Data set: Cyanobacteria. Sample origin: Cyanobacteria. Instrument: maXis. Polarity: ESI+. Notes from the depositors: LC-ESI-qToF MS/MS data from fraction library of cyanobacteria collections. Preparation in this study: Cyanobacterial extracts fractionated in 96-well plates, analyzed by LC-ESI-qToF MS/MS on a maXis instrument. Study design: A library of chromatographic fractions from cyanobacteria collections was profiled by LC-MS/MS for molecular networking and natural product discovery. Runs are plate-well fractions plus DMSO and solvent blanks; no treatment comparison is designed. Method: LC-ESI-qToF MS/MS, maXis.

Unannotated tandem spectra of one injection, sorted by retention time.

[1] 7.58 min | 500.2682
116.071,30.3
162.051,29.7
173.032,29.7
226.956,30.9
251.199,45.5
267.156,29.7
270.207,30.9
273.180,83.6
274.186,49.7
286.802,32.1
332.194,40.6
392.244,35.8
394.221,33.3
422.143,35.2
457.735,32.7
491.763,37.6
498.394,43.0
500.263,100.0

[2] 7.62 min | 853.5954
110.097,74.6
164.125,88.1
253.155,78.0
313.263,74.6
367.137,84.8
379.251,74.6
479.369,76.3
484.319,74.6
529.393,74.6
555.155,72.9
625.248,81.4
657.994,84.8
676.470,84.8
750.504,83.1
765.243,83.1
775.351,98.3
782.444,100.0
784.026,84.8

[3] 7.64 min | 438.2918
166.090,4.0
193.122,4.1
210.119,4.0
282.905,4.1
343.191,8.3
373.274,7.2
395.131,4.0
396.715,4.1
399.367,4.0
420.317,4.0
420.355,4.3
426.221,7.1
433.227,4.5
435.279,11.7
435.386,5.4
436.221,4.1
436.388,6.5
438.288,100.0

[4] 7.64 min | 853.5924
139.108,9.5
310.095,10.3
313.274,9.0
314.287,10.1
353.132,10.1
369.237,9.2
441.154,11.6
485.292,12.3
498.312,9.9
513.392,9.5
539.228,9.2
626.442,9.7
680.445,10.8
692.391,10.5
725.321,9.7
798.301,10.8
851.458,11.4
853.585,100.0

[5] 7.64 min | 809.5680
121.064,5.0
135.003,5.0
137.132,5.2
158.968,4.9
195.010,6.3
228.023,5.8
259.172,7.1
292.989,4.9
314.266,5.6
368.190,5.9
400.004,5.8
420.268,5.0
437.175,5.2
491.423,5.9
641.452,5.5
745.154,5.8
807.477,9.1
809.560,100.0

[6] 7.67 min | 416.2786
152.068,8.5
174.115,11.5
189.020,9.1
192.039,8.2
210.116,10.5
254.112,11.8
277.956,8.5
307.167,9.1
307.196,10.3
341.173,8.7
344.704,12.0
381.304,9.7
413.222,8.3
413.268,18.2
414.230,9.5
414.266,9.7
414.332,9.5
416.274,100.0

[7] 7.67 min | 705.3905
158.965,4.9
226.954,5.0
283.119,5.4
309.282,4.7
321.198,5.0
329.280,6.5
408.277,5.5
411.319,5.3
430.912,5.0
437.208,6.5
492.243,4.7
547.405,5.0
586.423,4.8
634.422,4.7
639.682,5.4
702.531,6.0
702.857,4.7
705.381,100.0

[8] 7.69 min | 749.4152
150.101,8.6
186.987,8.8
231.035,7.1
298.125,8.5
313.273,18.6
333.246,7.1
343.320,7.3
359.213,8.8
411.283,7.4
434.897,7.4
505.407,7.8
527.251,8.6
654.373,8.8
654.800,7.8
678.489,9.5
747.273,7.6
747.406,11.7
749.406,100.0

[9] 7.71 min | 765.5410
173.044,1.0
243.121,0.9
288.913,1.3
313.268,2.1
347.229,1.1
412.972,1.0
537.031,0.9
557.784,1.0
585.445,1.0
587.472,2.3
588.483,1.5
746.494,1.1
761.516,1.0
762.574,1.2
763.373,1.0
763.428,3.1
763.507,0.9
765.534,100.0

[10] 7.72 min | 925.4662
167.001,10.7
294.173,10.3
322.125,10.7
363.223,11.8
369.026,10.5
499.112,12.8
583.249,14.9
589.306,10.7
669.292,13.8
767.365,11.2
862.576,11.2
879.409,12.8
891.457,14.5
894.399,11.6
922.010,100.0
923.015,48.3
923.437,15.3
925.453,29.5

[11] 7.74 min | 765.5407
226.951,1.2
290.033,0.9
311.259,1.0
313.274,1.2
314.278,0.9
325.241,0.8
512.242,0.9
551.227,0.9
583.424,1.1
587.465,1.0
588.480,1.0
601.442,1.1
603.468,1.1
628.869,0.9
761.588,1.8
762.585,1.5
763.423,1.3
765.532,100.0

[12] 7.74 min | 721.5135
92.058,1.9
158.962,1.9
181.087,1.8
192.944,1.9
362.923,1.9
364.111,2.1
369.295,3.1
401.681,2.1
442.765,2.1
526.256,2.1
547.439,1.8
555.323,2.1
655.390,1.8
679.905,1.9
682.435,1.8
713.901,2.1
719.381,3.2
721.505,100.0

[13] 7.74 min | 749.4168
192.102,6.4
198.979,6.0
226.954,6.8
267.160,6.0
281.110,5.5
341.221,6.5
344.121,5.5
441.158,6.0
472.894,5.5
491.325,5.5
535.255,5.9
567.200,6.4
630.469,6.2
681.468,5.9
693.423,5.5
703.174,5.8
712.387,6.2
749.407,100.0

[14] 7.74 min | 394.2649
132.100,8.6
149.018,7.7
188.107,8.0
274.186,10.3
305.719,12.5
316.205,9.1
334.654,9.8
335.397,7.5
359.413,7.7
362.192,8.2
364.704,8.0
369.730,7.5
372.195,8.9
383.838,9.3
384.271,7.7
391.704,8.7
392.303,8.6
394.261,100.0

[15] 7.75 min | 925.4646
173.047,12.0
248.914,10.8
312.838,10.4
329.024,13.3
603.457,12.7
658.273,12.9
707.365,10.4
755.357,11.0
767.362,20.4
821.402,18.4
833.384,14.1
879.404,10.4
891.451,20.4
921.453,11.0
922.006,100.0
922.191,11.2
922.458,10.6
923.013,34.9

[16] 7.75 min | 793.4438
156.095,12.8
224.114,11.3
233.151,11.5
286.108,10.0
323.184,11.5
337.244,9.2
353.263,9.6
505.794,10.0
545.406,9.6
577.327,12.2
721.498,29.1
722.517,12.4
722.804,9.2
723.502,12.0
724.509,9.2
725.048,10.7
775.738,9.2
793.432,100.0

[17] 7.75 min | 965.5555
226.097,6.2
347.096,5.3
356.916,5.6
369.198,4.9
369.298,5.6
474.128,4.8
481.297,4.9
498.338,5.9
659.356,10.0
660.361,6.2
661.797,6.2
804.498,5.6
839.468,5.6
865.448,7.7
866.462,6.4
867.478,5.4
920.883,6.3
965.546,100.0

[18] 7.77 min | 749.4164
91.056,6.2
220.932,6.1
226.954,6.8
227.200,5.8
251.069,5.9
309.293,5.8
313.278,7.3
321.129,6.5
331.038,6.2
421.133,6.5
421.791,7.6
483.334,6.9
505.146,6.9
505.408,6.6
605.357,6.1
645.438,6.2
741.415,7.0
749.406,100.0

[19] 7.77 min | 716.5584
128.953,21.4
133.092,19.2
189.959,21.8
226.947,22.3
261.227,20.5
290.040,21.4
331.204,24.9
347.214,21.0
367.232,19.7
369.313,23.1
451.184,24.9
483.198,20.5
521.127,22.3
577.820,25.8
647.381,18.8
658.743,24.0
713.484,21.8
716.554,100.0

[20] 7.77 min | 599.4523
119.081,4.8
164.955,4.2
177.105,3.5
221.130,4.3
301.132,4.1
385.231,4.4
388.151,3.5
450.240,3.7
478.576,4.0
480.402,4.1
509.229,4.1
546.601,4.2
571.393,4.1
581.375,4.0
596.375,5.9
597.265,4.5
597.415,3.7
599.448,100.0

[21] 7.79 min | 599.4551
133.084,1.9
210.119,1.2
211.130,1.2
222.126,1.2
226.951,1.2
383.215,1.3
415.272,1.3
451.265,1.3
458.152,1.3
487.486,1.3
505.235,1.4
533.462,1.2
596.380,2.4
596.446,3.1
597.261,1.3
597.381,2.5
597.445,2.5
599.448,100.0

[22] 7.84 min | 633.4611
203.153,1.5
261.240,1.6
362.932,1.5
391.188,1.5
404.234,1.4
430.914,2.1
436.693,1.7
478.829,1.5
488.242,1.7
518.156,1.5
523.743,1.4
539.228,1.6
548.237,1.5
567.409,1.5
601.236,1.6
605.240,1.7
625.630,1.9
633.454,100.0

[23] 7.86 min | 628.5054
125.133,17.6
221.137,13.8
223.153,15.6
285.279,22.8
288.926,32.3
320.149,15.3
357.243,15.0
386.306,13.8
415.254,26.8
459.726,14.1
467.368,24.8
479.404,14.1
577.241,13.8
611.470,60.5
612.474,29.4
625.461,13.8
626.449,23.9
628.496,100.0

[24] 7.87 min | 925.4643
229.088,8.0
247.935,8.2
270.992,15.1
314.274,8.3
337.171,8.8
387.028,10.5
544.324,9.1
583.245,14.4
584.251,8.2
603.462,12.4
759.922,7.8
767.365,30.9
767.435,8.5
785.837,8.5
879.433,8.6
891.439,17.0
922.010,100.0
923.014,42.4

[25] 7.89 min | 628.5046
89.058,14.3
110.019,14.9
144.070,27.3
176.101,14.6
221.143,15.5
241.249,24.8
275.216,22.0
285.287,14.6
314.273,14.3
422.982,16.8
459.283,15.5
581.673,17.1
611.469,73.3
612.472,32.3
613.391,18.6
613.487,39.5
625.248,23.3
628.498,100.0

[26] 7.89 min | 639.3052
465.222,21.3
486.225,14.7
501.227,34.1
502.229,29.9
503.257,14.7
518.258,26.2
519.257,17.2
520.265,22.9
530.257,26.4
546.246,28.2
547.264,56.2
620.287,100.0
621.292,56.2
622.285,29.7
635.454,24.7
636.468,18.0
637.304,12.9
637.430,30.3

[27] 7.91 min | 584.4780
117.087,12.1
133.083,24.9
159.063,13.3
177.112,10.7
221.149,13.0
285.278,10.9
293.207,12.6
326.297,11.6
329.298,14.0
340.777,12.6
353.215,12.6
371.228,16.1
500.763,11.6
534.350,11.6
540.782,11.4
567.443,49.8
568.452,20.7
584.473,100.0

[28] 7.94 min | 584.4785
105.074,5.1
133.082,10.1
191.146,5.0
226.953,5.2
265.166,11.7
275.196,5.2
329.296,10.9
371.224,9.6
461.388,6.0
523.420,6.4
533.348,7.0
533.845,4.7
547.794,4.8
565.529,5.0
567.445,52.6
568.452,21.1
569.445,5.4
584.472,100.0

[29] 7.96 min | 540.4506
111.118,19.3
133.085,29.4
143.087,20.0
177.115,18.9
221.136,22.9
327.195,32.7
328.220,17.8
337.095,20.4
434.139,20.0
458.758,17.8
461.324,17.8
503.258,21.8
505.247,44.7
505.836,20.4
510.003,18.5
523.419,100.0
524.431,61.1
540.447,85.4

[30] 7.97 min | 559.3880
105.068,55.4
123.010,67.7
137.085,69.3
214.125,80.0
220.932,67.7
235.216,100.0
247.081,100.0
277.177,80.0
288.923,96.9
292.203,69.3
349.816,66.2
435.139,69.3
472.298,56.9
511.329,56.9
526.298,72.3
532.429,60.0
537.008,90.8
545.491,58.5

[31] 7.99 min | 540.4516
133.085,54.4
137.125,18.2
161.082,17.5
177.109,24.8
179.106,17.2
195.065,18.2
285.277,20.8
327.202,39.3
330.314,16.5
371.221,17.2
410.215,17.2
478.672,15.5
503.253,25.4
523.417,100.0
524.422,41.9
525.421,17.5
538.360,18.5
540.448,91.4

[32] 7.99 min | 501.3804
151.144,1.6
159.804,1.8
209.044,2.0
256.096,1.7
281.184,1.8
293.214,1.9
374.688,2.2
375.331,2.4
418.231,1.7
454.823,2.0
466.545,2.4
481.022,1.8
489.735,1.6
493.406,2.2
495.269,1.7
497.109,2.2
499.297,2.0
501.376,100.0

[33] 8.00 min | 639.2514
288.196,8.5
315.290,9.4
353.219,8.9
366.195,8.7
463.209,12.1
480.211,10.6
538.296,9.1
547.198,10.8
551.260,12.3
552.231,48.7
552.309,9.7
553.239,16.6
563.230,9.7
566.243,8.7
579.226,26.3
582.475,8.7
637.472,10.1
639.246,100.0

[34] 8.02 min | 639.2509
138.949,9.0
211.133,9.9
283.203,9.2
468.342,9.3
481.225,12.0
490.237,14.6
507.198,15.7
518.228,12.0
536.238,12.7
541.481,9.7
552.236,71.8
553.241,34.0
554.244,10.3
561.008,10.5
563.223,11.2
578.437,10.5
637.429,14.4
639.247,100.0

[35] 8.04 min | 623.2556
226.957,7.9
486.854,9.6
491.212,12.3
501.226,8.9
521.214,7.8
533.255,7.0
536.241,10.9
537.251,7.9
547.225,8.8
548.228,9.1
549.236,8.2
551.258,7.6
563.232,9.0
606.249,11.2
619.432,7.0
620.446,10.2
621.454,10.7
623.247,100.0

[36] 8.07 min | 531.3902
105.076,11.7
163.110,10.8
166.089,14.6
179.106,12.1
183.027,10.3
217.209,11.0
304.270,10.6
331.321,10.8
417.149,10.6
425.175,12.1
481.400,14.6
486.740,12.1
496.262,11.0
496.311,14.4
497.273,14.6
517.432,10.8
529.363,39.3
531.383,100.0

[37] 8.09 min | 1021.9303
242.113,11.9
250.931,11.9
270.986,12.4
585.337,11.4
617.281,18.9
820.833,12.1
883.352,15.9
969.341,11.9
1002.288,11.4
1012.585,10.7
1018.408,25.2
1018.667,11.0
1018.935,13.5
1019.403,12.8
1019.451,20.1
1019.561,28.0
1019.936,23.8
1021.922,100.0

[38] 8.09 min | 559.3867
107.060,8.6
179.063,7.3
195.883,7.6
226.954,7.1
236.170,8.9
246.127,6.8
288.923,21.9
306.179,7.1
308.856,6.6
309.199,7.3
390.193,8.7
396.216,6.8
433.281,6.9
551.807,6.8
557.262,7.1
557.317,6.9
557.412,70.0
559.382,100.0

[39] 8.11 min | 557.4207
149.977,4.0
164.914,4.6
205.112,4.9
216.924,4.4
251.192,4.3
288.926,8.9
323.191,4.2
356.903,6.0
393.182,4.1
526.372,6.0
552.583,4.2
553.355,4.5
554.320,4.3
554.422,12.6
555.273,5.1
555.371,6.2
555.414,9.0
557.415,100.0

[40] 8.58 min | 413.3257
215.119,6.8
246.077,5.7
250.247,5.9
251.113,8.8
255.176,5.2
257.224,6.4
276.905,5.4
286.957,8.0
304.259,5.8
307.245,6.5
310.270,5.2
353.203,6.4
368.847,5.8
371.144,5.8
371.204,4.8
372.206,5.7
410.286,5.5
413.322,100.0

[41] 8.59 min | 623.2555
416.423,9.9
465.217,12.0
477.226,14.3
478.234,15.2
487.473,22.1
488.480,10.7
491.204,19.2
501.227,44.1
502.234,20.5
503.234,14.8
519.240,18.5
520.237,21.6
536.238,35.4
537.246,24.8
538.249,13.0
564.229,10.0
620.455,17.9
623.248,100.0

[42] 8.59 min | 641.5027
159.038,26.3
175.148,28.7
197.086,37.7
204.147,28.7
289.186,27.5
390.798,33.5
419.240,27.5
435.840,27.5
468.007,26.3
493.246,26.3
502.015,29.9
528.184,28.7
597.382,37.7
598.375,35.9
638.261,46.1
639.271,63.5
639.405,83.3
639.479,100.0

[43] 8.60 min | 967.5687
226.955,9.8
229.142,8.2
362.927,9.4
363.090,10.0
367.117,8.2
425.695,10.0
539.223,8.4
563.098,8.6
595.404,9.8
644.265,8.8
660.353,12.7
679.723,8.6
711.310,13.9
804.328,9.2
874.517,9.2
965.551,8.6
965.610,10.8
967.559,100.0

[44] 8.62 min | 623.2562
123.115,8.2
171.118,8.6
223.242,9.5
433.426,7.9
476.187,8.1
488.467,8.1
491.203,11.2
491.242,7.7
503.832,8.9
507.233,7.9
521.217,8.4
536.240,37.7
547.231,11.5
548.242,15.6
549.249,27.8
621.271,100.0
621.449,14.5
623.258,38.8

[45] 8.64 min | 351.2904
186.158,3.7
192.185,3.1
199.170,3.5
205.198,3.0
209.194,3.0
219.220,3.4
227.131,4.2
227.194,3.0
242.233,3.2
275.277,4.1
283.964,3.7
306.287,3.5
311.294,4.4
329.229,4.1
333.276,7.9
334.279,4.8
349.183,22.9
351.287,100.0

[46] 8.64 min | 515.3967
124.991,56.2
201.011,85.0
226.951,69.9
251.865,56.2
260.192,74.0
276.048,74.0
306.064,69.9
311.183,100.0
349.239,100.0
349.272,72.6
395.222,63.0
423.444,61.6
432.138,65.8
432.759,61.6
449.288,67.1
454.340,64.4
472.188,56.2
513.469,72.6

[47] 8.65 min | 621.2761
133.978,8.5
144.086,8.7
292.210,7.2
414.328,7.9
476.220,8.4
477.230,10.3
516.251,7.9
521.204,8.4
536.253,9.0
545.477,8.7
547.230,16.7
548.230,10.2
549.248,24.8
550.249,26.2
559.252,7.7
601.501,8.4
619.434,17.4
621.269,100.0

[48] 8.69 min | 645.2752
176.151,9.7
201.009,9.3
373.275,9.5
469.236,14.1
507.350,9.9
509.252,10.6
537.225,37.3
538.235,18.7
556.244,11.1
568.620,10.2
571.233,10.0
572.243,11.3
581.215,17.4
592.514,9.3
621.913,11.6
627.247,9.7
643.239,10.7
645.266,100.0

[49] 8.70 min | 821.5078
198.974,7.3
252.165,7.3
301.178,7.8
309.213,8.6
313.117,10.0
347.179,8.7
373.125,9.5
385.177,7.4
497.300,14.1
498.307,9.8
544.808,7.8
565.359,9.8
681.418,12.7
684.877,7.9
775.451,9.8
780.870,7.6
819.573,7.8
821.500,100.0

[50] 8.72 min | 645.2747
153.991,3.2
482.206,3.7
484.249,4.7
507.335,4.5
511.241,4.0
533.258,3.2
537.230,26.5
538.227,13.2
555.232,4.9
572.228,4.6
581.217,5.9
582.384,3.5
583.275,3.9
601.278,7.1
607.418,3.9
627.264,3.4
628.257,6.0
645.268,100.0

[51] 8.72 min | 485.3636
93.079,5.0
113.962,5.7
148.084,7.1
166.089,5.7
171.061,5.0
295.112,4.8
336.160,4.8
337.248,5.9
346.266,6.3
366.268,4.6
405.388,6.5
406.374,5.2
414.312,5.5
437.309,4.8
444.207,4.8
454.819,4.8
476.776,4.8
485.360,100.0

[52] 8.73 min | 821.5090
184.127,7.5
243.085,8.7
386.354,7.1
399.328,8.4
409.348,10.1
436.955,8.3
445.362,31.5
463.377,12.7
479.387,7.3
493.428,6.8
497.308,27.8
515.460,7.2
565.266,12.2
641.178,7.3
737.453,7.6
818.559,7.3
819.514,10.1
821.501,100.0

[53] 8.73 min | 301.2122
140.990,8.9
157.183,7.0
161.093,7.0
165.157,8.3
184.894,7.2
235.137,6.8
235.907,10.0
240.246,5.0
257.246,9.4
258.249,34.9
259.247,7.9
269.880,7.9
275.259,7.9
276.263,4.8
281.187,10.3
284.176,7.4
299.350,6.6
301.212,100.0

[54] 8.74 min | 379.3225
124.120,3.5
133.098,4.4
149.129,3.4
156.135,3.3
163.145,6.7
185.133,3.4
277.218,4.2
289.098,3.4
295.196,16.2
301.210,8.8
302.213,4.5
313.206,10.8
331.214,5.0
337.261,3.7
361.308,33.4
362.305,4.7
377.207,3.7
379.318,100.0

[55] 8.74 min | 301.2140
95.083,7.5
97.102,7.5
113.059,9.1
149.131,8.4
159.131,6.7
173.160,7.5
191.188,6.8
232.152,11.0
239.235,8.9
257.251,24.2
258.250,50.8
259.253,13.0
266.129,8.8
275.250,7.2
275.866,7.7
295.194,9.8
299.267,7.9
301.212,100.0

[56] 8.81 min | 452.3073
113.133,5.6
163.150,5.6
206.102,5.6
232.123,6.2
267.147,5.9
306.172,5.6
327.232,6.6
328.685,5.6
329.193,10.0
397.230,6.9
426.287,7.0
435.371,5.7
437.238,7.2
446.807,6.2
449.349,7.2
449.824,7.9
450.401,6.7
452.304,100.0

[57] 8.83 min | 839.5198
227.960,4.0
251.054,4.0
307.088,4.3
347.155,4.2
380.174,5.2
394.012,5.1
431.150,4.1
451.240,4.3
479.227,4.1
509.238,4.8
699.337,4.9
747.497,5.2
768.588,4.1
772.842,4.7
836.018,5.4
837.443,7.4
837.589,100.0
839.513,9.1

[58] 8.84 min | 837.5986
226.950,9.6
314.276,2.8
362.920,2.7
382.374,2.9
427.220,3.3
497.299,2.6
509.252,2.8
517.051,2.7
566.891,4.6
577.294,2.9
667.724,2.7
833.523,2.9
833.631,2.7
834.644,3.2
835.330,2.6
835.445,3.3
835.619,2.7
837.590,100.0

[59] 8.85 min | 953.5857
173.082,10.2
196.053,6.6
209.105,6.8
224.135,6.3
297.243,6.5
330.911,6.5
336.839,6.9
352.897,6.8
354.233,6.5
405.129,6.6
545.207,6.5
571.480,7.6
617.234,9.6
659.362,15.7
792.527,7.2
821.494,6.8
951.553,15.9
953.580,100.0

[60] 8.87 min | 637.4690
134.103,7.2
154.196,7.2
210.131,6.8
297.277,6.8
317.151,7.2
468.787,8.8
477.223,9.6
503.240,9.3
505.204,6.7
519.239,13.6
520.232,8.7
536.244,15.6
537.238,10.1
537.246,9.2
565.250,7.9
593.433,9.1
621.496,6.7
637.462,100.0

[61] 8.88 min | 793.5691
125.060,3.7
159.111,3.2
169.104,3.1
174.133,3.2
195.004,3.4
217.197,3.4
313.273,3.9
334.232,4.3
339.283,3.2
350.270,3.1
379.209,3.4
588.200,3.2
654.394,3.2
658.724,3.2
715.908,3.7
776.404,4.1
790.619,3.4
793.561,100.0

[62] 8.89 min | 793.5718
153.051,2.3
226.954,3.8
229.141,2.8
240.243,2.9
313.271,8.2
315.288,2.7
427.089,2.6
437.325,2.5
441.309,3.1
467.368,5.4
468.375,4.8
549.482,2.7
612.416,2.4
667.920,2.4
681.443,2.7
789.631,3.5
791.544,3.7
793.567,100.0

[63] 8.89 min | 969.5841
346.076,5.6
347.095,5.5
363.092,20.9
464.143,7.1
585.317,6.5
659.362,7.7
660.368,7.0
713.342,6.0
731.385,8.1
732.391,7.6
759.409,7.1
801.458,8.8
831.483,6.3
883.500,8.9
884.491,6.3
952.563,8.6
967.554,7.1
969.575,100.0

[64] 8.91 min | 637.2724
464.222,1.3
477.228,1.8
491.208,4.9
492.211,1.4
492.255,1.6
493.245,1.4
501.228,7.5
502.230,3.0
503.217,2.2
519.238,9.0
520.241,2.2
536.241,12.7
537.245,5.3
563.232,1.6
564.234,1.4
619.257,3.1
620.259,1.6
637.268,100.0

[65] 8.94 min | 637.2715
362.926,1.5
464.225,1.4
475.249,1.8
478.232,1.6
491.205,4.7
492.208,3.2
493.254,2.0
501.227,6.3
502.231,2.8
503.207,2.4
519.240,11.3
520.240,3.4
536.238,7.9
537.245,4.3
563.228,1.6
619.249,3.5
620.258,3.6
637.266,100.0

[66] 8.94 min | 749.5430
147.118,2.5
159.111,2.9
161.135,3.0
175.147,3.1
241.186,2.9
257.185,3.1
259.204,2.4
313.272,10.2
333.240,4.3
587.464,2.6
589.481,18.2
590.489,7.2
697.489,2.3
710.365,2.9
711.394,2.6
716.518,2.5
733.506,2.6
749.537,100.0

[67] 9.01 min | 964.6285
226.949,6.2
313.276,18.6
314.275,9.6
587.227,6.8
587.479,6.4
659.359,19.4
713.334,6.7
789.516,6.4
807.520,6.1
841.501,5.9
843.471,100.0
844.470,20.6
883.501,30.6
884.509,6.5
911.536,6.8
923.538,48.5
924.535,14.6
951.563,11.2

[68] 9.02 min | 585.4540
105.070,4.0
142.938,3.5
183.174,3.5
217.082,4.2
242.925,4.0
247.174,3.3
297.356,4.0
313.274,4.0
320.100,3.2
378.906,3.7
486.415,3.3
518.410,3.6
543.274,3.3
582.281,3.8
582.403,3.7
583.407,3.4
583.458,5.1
585.448,100.0

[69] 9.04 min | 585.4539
133.086,1.2
195.132,1.2
265.148,1.2
285.149,1.2
299.212,1.2
313.201,1.2
379.925,1.5
447.291,1.2
541.356,1.2
543.265,1.1
544.324,1.3
564.435,1.6
582.458,1.6
582.888,1.7
583.324,1.7
583.365,1.5
583.401,1.3
585.448,100.0

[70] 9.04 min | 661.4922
136.922,1.6
207.132,1.5
230.049,1.5
320.128,1.4
321.308,1.6
330.227,1.6
350.158,1.5
377.199,1.6
425.732,1.6
484.283,2.0
575.793,1.8
577.272,2.9
617.342,1.4
636.138,2.0
643.457,1.5
659.412,2.2
659.496,2.2
661.485,100.0

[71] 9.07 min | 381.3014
101.024,8.3
109.101,10.2
110.038,9.4
155.010,10.2
165.157,8.3
226.960,8.1
239.232,9.6
262.093,9.2
301.143,8.8
313.130,8.6
318.229,9.6
336.999,10.2
365.336,11.5
366.294,9.0
372.253,8.3
379.222,9.2
379.301,8.3
381.297,100.0

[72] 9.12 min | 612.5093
177.111,50.4
221.144,46.3
303.105,37.2
313.302,38.0
358.340,37.2
394.226,55.4
423.347,57.0
436.714,41.3
532.319,40.5
543.332,39.7
545.372,42.1
552.439,38.0
568.312,40.5
571.785,40.5
595.478,100.0
596.487,78.5
610.382,43.8
610.426,63.6

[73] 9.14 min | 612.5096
187.066,21.5
204.087,23.5
226.954,22.5
279.142,25.0
283.177,22.5
362.943,24.0
371.228,41.0
387.149,30.5
562.500,22.5
567.211,22.0
568.776,22.0
580.431,22.0
595.471,46.0
596.468,42.5
597.478,25.5
609.282,25.0
610.410,32.0
612.503,100.0

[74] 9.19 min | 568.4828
97.102,26.5
155.176,26.5
156.996,29.5
158.965,36.1
161.130,27.7
226.956,47.0
267.150,27.7
315.163,33.1
327.218,27.1
430.913,59.6
461.234,29.5
504.444,30.7
539.501,38.5
541.292,27.1
548.480,29.5
551.331,30.1
551.447,100.0
568.487,44.0
